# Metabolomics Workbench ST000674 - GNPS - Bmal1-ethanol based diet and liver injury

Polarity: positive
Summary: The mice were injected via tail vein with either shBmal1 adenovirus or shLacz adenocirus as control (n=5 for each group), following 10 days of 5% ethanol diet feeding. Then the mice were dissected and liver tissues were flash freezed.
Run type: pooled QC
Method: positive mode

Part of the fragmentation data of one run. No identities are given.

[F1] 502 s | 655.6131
59.064 3 / 239.238 2 / 265.252 4 / 266.258 2 / 355.285 35 / 356.289 44 / 381.302 60 / 382.305 100 / 383.317 7 / 384.321 11 / 409.333 5 / 410.336 9 / 549.490 5 / 550.493 34 / 577.522 4 / 578.523 68 / 637.634 7 / 638.546 3

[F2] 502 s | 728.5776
293.225 2 / 311.236 2 / 383.318 21 / 407.316 2 / 429.291 2 / 455.318 10 / 457.339 5 / 537.446 2 / 575.495 7 / 587.576 3 / 607.564 3 / 623.496 6 / 623.519 2 / 646.542 21 / 663.428 4 / 668.477 3 / 710.625 2 / 728.582 100

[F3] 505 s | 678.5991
264.268 18 / 282.277 5 / 339.285 8 / 353.304 13 / 355.325 19 / 363.285 10 / 379.327 5 / 381.340 6 / 405.299 12 / 407.328 8 / 575.499 5 / 580.540 4 / 612.606 8 / 630.620 8 / 643.563 100 / 661.579 20 / 661.618 6 / 678.596 83

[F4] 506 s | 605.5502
95.087 1 / 252.269 1 / 253.273 1 / 264.270 12 / 265.273 11 / 267.268 1 / 282.280 2 / 283.284 2 / 575.594 1 / 587.597 4 / 605.555 100

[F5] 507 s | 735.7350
88.115 39 / 184.074 9 / 185.076 2 / 264.269 5 / 282.281 1 / 594.589 1 / 600.607 1 / 612.605 2 / 630.616 31 / 648.629 11 / 733.359 1 / 735.734 100

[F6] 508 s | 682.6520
59.064 9 / 381.300 11 / 382.304 19 / 383.311 29 / 384.319 30 / 385.323 24 / 407.317 17 / 408.320 45 / 409.324 47 / 410.337 20 / 411.336 17 / 575.500 5 / 576.508 24 / 577.510 100 / 605.540 8 / 605.609 5 / 664.628 5 / 665.554 4

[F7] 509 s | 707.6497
59.064 100 / 60.067 3 / 263.237 3 / 264.269 16 / 407.316 7 / 408.318 11 / 409.335 26 / 410.336 36 / 435.349 27 / 436.353 41 / 573.488 9 / 574.490 64 / 602.523 15 / 630.619 37 / 631.626 20 / 648.628 13 / 649.633 4 / 690.567 13

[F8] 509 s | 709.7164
59.065 4 / 88.115 28 / 165.093 1 / 264.270 4 / 338.276 1 / 339.293 1 / 411.335 1 / 412.334 1 / 427.362 1 / 436.340 1 / 437.359 1 / 574.588 1 / 576.488 1 / 604.604 16 / 622.616 6 / 632.623 1 / 692.595 2 / 709.713 100

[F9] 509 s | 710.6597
59.063 3 / 88.114 100 / 89.117 6 / 165.090 3 / 337.268 5 / 339.292 5 / 437.343 3 / 587.598 3 / 603.517 5 / 604.595 3 / 604.623 4 / 605.608 22 / 622.598 6 / 623.618 8 / 632.602 4 / 675.558 4 / 675.588 8 / 692.533 4

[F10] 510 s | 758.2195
147.067 2 / 184.074 5 / 207.034 2 / 221.086 4 / 267.000 1 / 281.052 21 / 295.104 1 / 326.967 2 / 341.019 10 / 355.070 7 / 369.122 1 / 400.988 1 / 415.037 7 / 429.091 11 / 475.005 1 / 503.109 16 / 741.191 1 / 758.222 100

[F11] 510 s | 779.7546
132.139 100 / 221.048 10 / 462.297 7 / 474.331 20 / 479.373 8 / 480.371 9 / 522.461 12 / 548.471 16 / 576.509 30 / 604.545 12 / 630.559 9 / 632.571 8 / 638.545 7 / 655.629 7 / 726.604 8 / 744.627 88 / 762.634 13 / 779.755 60

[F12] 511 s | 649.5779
250.254 1 / 252.270 1 / 262.254 13 / 263.257 10 / 264.270 17 / 265.273 14 / 280.264 2 / 281.268 1 / 282.280 2 / 283.283 2 / 339.287 1 / 367.320 1 / 601.612 3 / 613.612 13 / 631.555 1 / 631.621 100 / 632.572 1

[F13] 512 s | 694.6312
338.278 4 / 339.285 7 / 340.293 8 / 341.297 4 / 367.318 3 / 393.339 4 / 394.340 9 / 395.344 9 / 396.355 5 / 397.357 4 / 577.512 7 / 579.532 69 / 631.623 10 / 649.631 5 / 659.587 54 / 676.660 7 / 677.598 15 / 694.626 100

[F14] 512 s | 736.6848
88.114 100 / 89.117 8 / 179.000 18 / 184.074 61 / 185.075 28 / 431.282 37 / 449.295 9 / 613.618 9 / 630.621 17 / 631.622 34 / 649.623 12 / 676.496 8 / 683.552 9 / 701.581 71 / 719.569 18 / 719.597 11 / 734.248 8 / 736.676 46

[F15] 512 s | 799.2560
59.065 6 / 146.983 4 / 184.073 59 / 599.498 5 / 654.609 5 / 654.624 10 / 723.459 7 / 723.485 8 / 759.553 6 / 759.588 5 / 760.585 100 / 760.656 4 / 778.602 30 / 779.576 6 / 780.551 14 / 781.546 11 / 782.515 6 / 782.561 80

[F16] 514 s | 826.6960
184.073 28 / 252.271 1 / 264.270 21 / 282.280 2 / 616.632 1 / 628.640 13 / 630.656 2 / 646.648 49 / 654.616 10 / 664.655 5 / 767.616 3 / 778.606 21 / 779.605 2 / 808.702 100 / 809.627 1 / 815.699 70 / 816.701 5 / 816.730 2

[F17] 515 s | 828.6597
184.073 100 / 185.077 10 / 264.270 8 / 265.273 7 / 529.389 22 / 555.402 27 / 577.517 52 / 630.645 8 / 645.484 33 / 647.653 11 / 648.654 24 / 651.530 7 / 687.630 87 / 769.477 39 / 810.705 78 / 811.641 72 / 816.692 9 / 818.709 7

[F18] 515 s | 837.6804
654.615 12 / 778.607 22 / 837.678 100

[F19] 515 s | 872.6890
184.074 9 / 197.080 83 / 198.085 34 / 199.087 9 / 237.113 8 / 238.115 5 / 263.130 5 / 573.485 5 / 575.504 8 / 594.280 9 / 785.592 7 / 809.602 38 / 813.581 6 / 814.630 23 / 814.691 10 / 837.632 9 / 837.689 6 / 855.639 100

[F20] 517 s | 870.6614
135.118 1 / 149.131 1 / 161.132 1 / 175.147 1 / 184.074 4 / 189.164 1 / 197.081 21 / 203.179 1 / 231.101 1 / 237.112 2 / 263.129 1 / 331.193 1 / 783.569 1 / 807.593 7 / 812.616 6 / 835.620 1 / 853.632 14 / 870.664 100

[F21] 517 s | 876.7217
184.073 75 / 293.214 9 / 549.487 21 / 575.503 13 / 576.506 5 / 577.444 12 / 577.519 100 / 601.520 45 / 603.458 27 / 603.532 62 / 605.477 25 / 631.491 17 / 735.626 8 / 789.617 24 / 818.708 27 / 841.703 8 / 846.661 5 / 859.713 10

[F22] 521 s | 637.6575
250.253 7 / 251.256 6 / 252.269 4 / 253.273 3 / 264.269 35 / 265.273 30 / 282.280 6 / 283.283 5 / 354.374 1 / 355.377 1 / 589.612 5 / 601.611 21 / 619.620 100

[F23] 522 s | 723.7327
88.114 33 / 250.253 1 / 264.269 3 / 282.280 1 / 423.343 1 / 424.344 1 / 425.357 1 / 426.378 1 / 600.606 1 / 603.525 1 / 604.529 1 / 618.616 21 / 636.628 8 / 705.646 1 / 706.501 3 / 721.431 1 / 723.732 100

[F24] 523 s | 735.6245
59.063 19 / 184.072 100 / 185.075 20 / 264.270 27 / 418.334 6 / 600.606 9 / 617.184 9 / 618.616 94 / 636.627 42

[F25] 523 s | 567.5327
95.085 3 / 119.087 2 / 135.117 3 / 161.133 4 / 173.132 3 / 175.147 3 / 188.152 2 / 189.167 3 / 213.167 4 / 214.167 4 / 239.238 10 / 265.250 3 / 269.227 89 / 270.230 100 / 283.260 6 / 311.296 6 / 550.476 2 / 567.537 33

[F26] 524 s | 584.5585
71.088 1 / 95.087 1 / 97.102 1 / 109.104 1 / 123.118 2 / 237.223 1 / 239.238 27 / 247.244 4 / 257.248 3 / 265.251 7 / 267.272 3 / 283.262 11 / 311.295 12 / 521.492 2 / 549.491 2 / 567.401 2 / 567.532 100 / 584.562 26

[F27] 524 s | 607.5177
59.064 50 / 95.088 1 / 105.071 1 / 109.072 1 / 119.089 1 / 121.102 1 / 123.115 1 / 147.114 1 / 159.113 1 / 171.122 1 / 173.133 1 / 175.148 1 / 189.159 1 / 267.206 3 / 269.227 63 / 547.462 3 / 589.599 4 / 607.521 100

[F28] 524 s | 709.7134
59.064 6 / 74.098 10 / 165.092 19 / 264.271 6 / 409.323 9 / 427.354 18 / 437.364 17 / 438.363 26 / 453.397 8 / 492.415 10 / 547.465 6 / 548.486 20 / 618.618 27 / 636.630 10 / 650.638 7 / 691.688 8 / 692.645 15 / 709.712 100

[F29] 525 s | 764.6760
88.115 2 / 100.113 1 / 184.073 6 / 185.078 2 / 282.279 1 / 313.273 2 / 354.279 2 / 465.346 1 / 522.516 2 / 575.507 3 / 579.535 6 / 589.514 4 / 603.536 7 / 617.182 3 / 623.504 100 / 623.573 1 / 623.629 2 / 764.674 24

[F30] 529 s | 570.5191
103.040 10 / 121.100 8 / 133.088 7 / 163.147 6 / 177.114 7 / 189.162 9 / 191.181 9 / 217.191 8 / 235.116 12 / 273.259 26 / 290.285 13 / 297.280 100 / 298.278 36 / 385.209 71 / 553.440 10 / 553.476 10 / 553.499 10 / 570.524 74

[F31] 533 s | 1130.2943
223.063 1 / 267.000 1 / 281.051 3 / 297.084 1 / 341.019 3 / 355.071 12 / 371.102 16 / 415.039 1 / 429.090 8 / 445.120 12 / 503.110 2 / 519.140 3 / 1130.294 100

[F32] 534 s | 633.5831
252.269 10 / 253.272 6 / 264.270 100 / 265.272 77 / 282.280 15 / 283.283 11 / 368.389 3 / 369.390 3 / 603.624 9 / 615.626 42 / 631.615 2

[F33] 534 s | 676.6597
252.269 2 / 264.269 26 / 269.225 5 / 282.279 4 / 287.237 5 / 290.284 5 / 292.300 8 / 337.267 2 / 361.273 5 / 362.277 2 / 616.174 42 / 617.177 4 / 640.638 8 / 641.587 7 / 641.612 3 / 656.544 2 / 658.644 100 / 659.594 20

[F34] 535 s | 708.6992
59.064 21 / 263.239 4 / 264.268 2 / 265.253 3 / 339.292 2 / 407.316 27 / 409.332 100 / 411.347 41 / 435.348 37 / 437.364 9 / 521.455 3 / 549.490 1 / 575.503 42 / 603.534 76 / 632.635 6 / 650.646 1 / 673.613 2 / 691.592 5

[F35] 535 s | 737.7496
59.064 1 / 88.114 36 / 264.269 5 / 436.349 2 / 437.352 2 / 438.366 3 / 439.366 2 / 440.374 1 / 464.384 1 / 579.542 1 / 603.531 1 / 604.527 3 / 632.633 25 / 650.644 9 / 702.574 3 / 720.528 2 / 720.607 1 / 737.747 100

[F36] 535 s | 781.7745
86.098 3 / 132.139 100 / 184.071 5 / 550.478 3 / 574.555 3 / 576.506 3 / 578.523 16 / 598.488 6 / 606.560 5 / 651.588 21 / 672.632 2 / 699.590 8 / 722.467 4 / 722.492 3 / 746.632 10 / 763.653 7 / 764.631 6 / 781.775 70

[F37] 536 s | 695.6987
264.269 6 / 337.276 1 / 338.279 1 / 339.289 9 / 340.293 8 / 367.320 1 / 368.327 1 / 395.352 9 / 396.354 12 / 397.368 1 / 398.374 2 / 580.539 8 / 614.622 2 / 632.635 21 / 650.644 8 / 659.597 1 / 660.600 100 / 678.613 6

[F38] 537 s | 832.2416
147.066 1 / 184.073 2 / 207.033 1 / 221.084 5 / 266.999 2 / 281.051 10 / 295.105 1 / 341.017 3 / 355.070 28 / 415.037 3 / 429.089 5 / 489.058 1 / 503.108 4 / 575.500 3 / 577.128 2 / 601.519 2 / 815.210 2 / 832.239 100

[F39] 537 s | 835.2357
184.074 2 / 221.086 2 / 223.083 1 / 281.050 4 / 282.053 2 / 283.048 2 / 355.070 7 / 356.070 7 / 357.068 7 / 358.066 4 / 417.032 1 / 432.085 1 / 505.109 1 / 563.469 2 / 575.505 2 / 577.511 2 / 603.530 2 / 835.237 100

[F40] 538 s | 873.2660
59.064 9 / 184.075 16 / 573.480 5 / 574.439 5 / 574.461 3 / 575.510 5 / 576.484 8 / 577.498 4 / 601.520 7 / 616.181 3 / 758.568 13 / 785.581 7 / 786.603 86 / 815.706 22 / 855.672 8 / 855.744 5 / 856.714 9 / 873.273 100

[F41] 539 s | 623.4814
81.072 2 / 93.071 3 / 95.089 4 / 107.088 2 / 109.102 3 / 119.086 5 / 133.109 3 / 145.103 5 / 159.116 2 / 177.159 3 / 187.152 2 / 189.163 5 / 213.164 6 / 269.225 100 / 323.296 3 / 324.296 2 / 355.259 47 / 623.483 69

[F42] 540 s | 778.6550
88.114 3 / 116.143 3 / 184.072 2 / 193.019 2 / 221.048 6 / 237.042 2 / 473.328 9 / 479.375 2 / 521.461 1 / 549.488 2 / 575.505 7 / 603.532 76 / 725.610 4 / 743.618 30 / 760.663 2 / 761.625 5 / 761.674 1 / 778.651 100

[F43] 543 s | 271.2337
81.072 5 / 93.071 6 / 94.074 7 / 95.085 6 / 119.086 5 / 120.090 10 / 121.096 5 / 144.089 5 / 146.104 6 / 147.110 5 / 158.104 7 / 159.110 6 / 160.120 5 / 200.153 6 / 201.155 8 / 214.168 5 / 215.172 10 / 271.233 100

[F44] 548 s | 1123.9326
175.148 1 / 189.164 1 / 199.147 1 / 213.162 2 / 269.227 100 / 305.245 23 / 331.259 3 / 573.462 86 / 573.541 1 / 599.480 4 / 1123.934 64

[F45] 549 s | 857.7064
545.459 2 / 546.461 3 / 547.473 2 / 548.477 4 / 573.486 3 / 574.490 5 / 597.487 8 / 598.490 22 / 599.504 4 / 600.503 15 / 601.515 5 / 602.523 12 / 626.520 4 / 762.506 5 / 774.545 4 / 792.555 5 / 840.674 4 / 857.708 100

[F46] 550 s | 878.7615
184.074 23 / 549.487 13 / 561.486 35 / 563.502 25 / 575.505 78 / 577.518 53 / 578.521 14 / 579.471 23 / 579.525 21 / 587.506 45 / 589.516 31 / 601.523 15 / 603.535 17 / 605.474 14 / 605.545 39 / 607.492 25 / 843.740 100 / 861.744 45

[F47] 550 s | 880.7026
184.074 2 / 313.275 2 / 535.436 7 / 551.505 1 / 573.488 1 / 577.518 5 / 589.486 1 / 595.471 1 / 597.487 1 / 599.505 1 / 607.433 3 / 609.447 1 / 621.486 30 / 623.503 56 / 649.518 12 / 845.731 3 / 863.677 5 / 880.705 100

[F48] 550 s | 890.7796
261.222 2 / 339.289 2 / 573.488 47 / 575.503 42 / 576.507 3 / 577.516 9 / 590.485 1 / 591.495 5 / 593.504 3 / 599.504 18 / 601.519 58 / 603.532 8 / 617.511 4 / 619.524 2 / 837.732 7 / 855.743 100 / 873.752 17 / 890.776 61

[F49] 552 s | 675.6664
281.284 2 / 360.352 36 / 638.581 2 / 640.626 100 / 641.686 2 / 642.088 2 / 642.287 5 / 642.667 16 / 658.638 6 / 675.663 9

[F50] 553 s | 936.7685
573.485 12 / 575.500 8 / 577.520 5 / 591.496 11 / 601.516 5 / 615.499 3 / 621.487 2 / 623.502 5 / 625.514 4 / 637.479 10 / 639.496 3 / 649.516 4 / 663.497 4 / 665.501 2 / 901.729 6 / 901.779 3 / 919.735 24 / 936.760 100

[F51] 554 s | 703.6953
184.074 14 / 640.633 1 / 640.644 1 / 680.611 1 / 680.639 1 / 685.554 1 / 685.582 1 / 686.636 1 / 703.694 100

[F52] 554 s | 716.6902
59.064 19 / 88.115 1 / 109.104 1 / 165.090 4 / 166.096 1 / 269.227 1 / 319.253 1 / 339.298 1 / 356.960 1 / 370.356 1 / 431.314 1 / 500.418 1 / 575.501 25 / 601.529 2 / 698.590 2 / 698.626 2 / 699.620 1 / 716.693 100

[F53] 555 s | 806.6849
88.114 2 / 184.074 21 / 507.404 1 / 521.461 1 / 533.419 3 / 547.471 19 / 549.486 31 / 575.503 100 / 577.519 13 / 603.534 12 / 747.492 1 / 789.654 4 / 806.683 34

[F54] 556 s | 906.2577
147.066 1 / 207.033 2 / 221.085 6 / 266.999 1 / 281.052 6 / 295.104 2 / 341.019 8 / 355.071 19 / 369.122 1 / 400.985 1 / 415.035 2 / 429.089 27 / 489.059 1 / 503.108 3 / 651.147 1 / 870.753 1 / 889.233 2 / 906.257 100

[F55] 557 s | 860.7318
313.274 2 / 339.289 7 / 381.299 2 / 543.439 8 / 549.488 65 / 561.448 6 / 563.459 2 / 571.474 3 / 575.502 3 / 577.519 4 / 587.466 4 / 599.503 7 / 600.505 22 / 601.510 40 / 603.534 49 / 825.691 2 / 843.701 9 / 860.728 100

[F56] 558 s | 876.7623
184.076 6 / 563.499 7 / 575.504 39 / 576.505 14 / 577.515 100 / 578.522 7 / 579.499 16 / 589.515 9 / 591.496 7 / 602.518 6 / 603.525 83 / 604.539 7 / 605.513 37 / 617.513 5 / 789.620 39 / 841.716 6 / 858.760 17 / 859.737 16

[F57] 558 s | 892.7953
265.253 1 / 313.275 7 / 337.274 2 / 339.291 8 / 545.494 2 / 575.504 99 / 577.519 54 / 579.526 1 / 593.515 13 / 601.519 40 / 603.535 61 / 604.536 1 / 605.545 2 / 619.529 28 / 839.745 4 / 857.758 100 / 875.768 40 / 892.790 75

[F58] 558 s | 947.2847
59.065 6 / 102.131 1 / 601.500 1 / 627.548 1 / 815.715 2 / 865.699 3 / 887.615 1 / 911.808 1 / 930.787 1 / 947.284 100

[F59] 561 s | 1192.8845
429.377 1 / 570.391 2 / 623.503 32 / 763.511 1 / 764.522 29 / 1192.888 100

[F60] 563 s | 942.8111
339.287 2 / 575.503 3 / 577.516 5 / 601.521 9 / 602.520 19 / 603.529 26 / 605.544 4 / 615.491 2 / 623.503 4 / 625.520 9 / 627.526 4 / 629.547 2 / 651.537 3 / 653.556 3 / 889.761 2 / 907.771 55 / 925.778 9 / 942.805 100

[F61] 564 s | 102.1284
57.072 1 / 58.069 31 / 60.048 49 / 60.084 17 / 72.083 6 / 74.099 19 / 102.129 100

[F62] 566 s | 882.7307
88.114 52 / 313.275 1 / 537.454 6 / 601.517 1 / 609.451 3 / 623.504 86 / 625.518 1 / 651.534 3 / 865.691 3 / 882.727 100

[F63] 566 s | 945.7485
339.293 1 / 601.514 1 / 602.517 1 / 602.541 1 / 603.530 1 / 604.533 2 / 627.533 1 / 628.535 4 / 629.557 1 / 630.545 2 / 646.558 1 / 663.496 1 / 892.789 1 / 909.809 1 / 910.788 19 / 928.772 1 / 928.804 2 / 945.748 100

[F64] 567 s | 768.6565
151.076 3 / 177.164 1 / 191.107 3 / 205.123 2 / 341.307 7 / 397.314 1 / 397.380 1 / 533.446 2 / 579.527 1 / 601.515 2 / 613.481 1 / 625.511 2 / 627.535 100 / 751.636 6 / 768.657 34

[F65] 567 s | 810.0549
88.114 5 / 89.117 1 / 184.073 7 / 239.235 1 / 510.430 1 / 535.442 2 / 536.441 3 / 549.490 47 / 550.492 100 / 551.493 1 / 564.476 1 / 577.520 22 / 578.523 70 / 579.538 2 / 792.684 4

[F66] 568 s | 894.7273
100.113 1 / 339.289 1 / 575.505 3 / 576.507 6 / 577.518 24 / 578.518 2 / 579.527 2 / 593.507 2 / 594.516 1 / 595.522 1 / 603.534 14 / 604.538 7 / 605.543 10 / 621.537 1 / 807.573 2 / 859.769 13 / 877.783 7 / 894.722 100

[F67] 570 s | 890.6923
279.232 2 / 339.290 1 / 545.456 9 / 569.457 2 / 571.471 5 / 575.503 15 / 577.519 32 / 591.498 100 / 593.454 2 / 593.513 8 / 595.474 2 / 603.535 34 / 617.514 58 / 619.529 9 / 647.503 2 / 649.520 1 / 855.739 1 / 873.752 25

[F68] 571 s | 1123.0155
187.150 1 / 213.164 1 / 269.227 100 / 429.372 2 / 591.489 1 / 1035.852 1

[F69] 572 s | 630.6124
252.268 3 / 264.269 24 / 282.278 4 / 390.376 2 / 600.599 2 / 612.609 19 / 630.618 100

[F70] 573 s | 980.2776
147.065 1 / 207.033 1 / 221.085 4 / 267.000 1 / 281.052 10 / 295.104 2 / 341.018 6 / 355.071 10 / 369.122 1 / 415.038 3 / 429.090 14 / 503.107 12 / 725.168 1 / 963.255 2 / 963.729 4 / 980.277 100

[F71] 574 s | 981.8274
221.085 9 / 281.052 19 / 282.052 7 / 291.231 5 / 341.017 9 / 355.071 16 / 356.070 9 / 357.068 6 / 429.090 20 / 430.090 13 / 431.090 12 / 503.108 13 / 504.107 10 / 505.106 11 / 656.499 6 / 964.732 72 / 965.244 6 / 981.818 100

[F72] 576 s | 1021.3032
59.062 4 / 74.101 1 / 102.130 3 / 603.529 1 / 617.505 1 / 719.548 1 / 1021.299 100

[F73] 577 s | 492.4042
88.116 1 / 102.129 100 / 149.025 2 / 251.052 2 / 307.109 3 / 363.170 11 / 419.237 4 / 475.289 6 / 492.411 52

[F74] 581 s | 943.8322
311.237 5 / 337.274 9 / 338.277 5 / 597.487 59 / 598.490 100 / 599.501 4 / 600.506 7 / 604.537 5 / 621.483 8 / 622.490 15 / 623.500 7 / 624.507 12 / 645.487 12 / 646.490 28 / 647.501 16 / 648.505 37 / 908.725 5 / 926.731 44
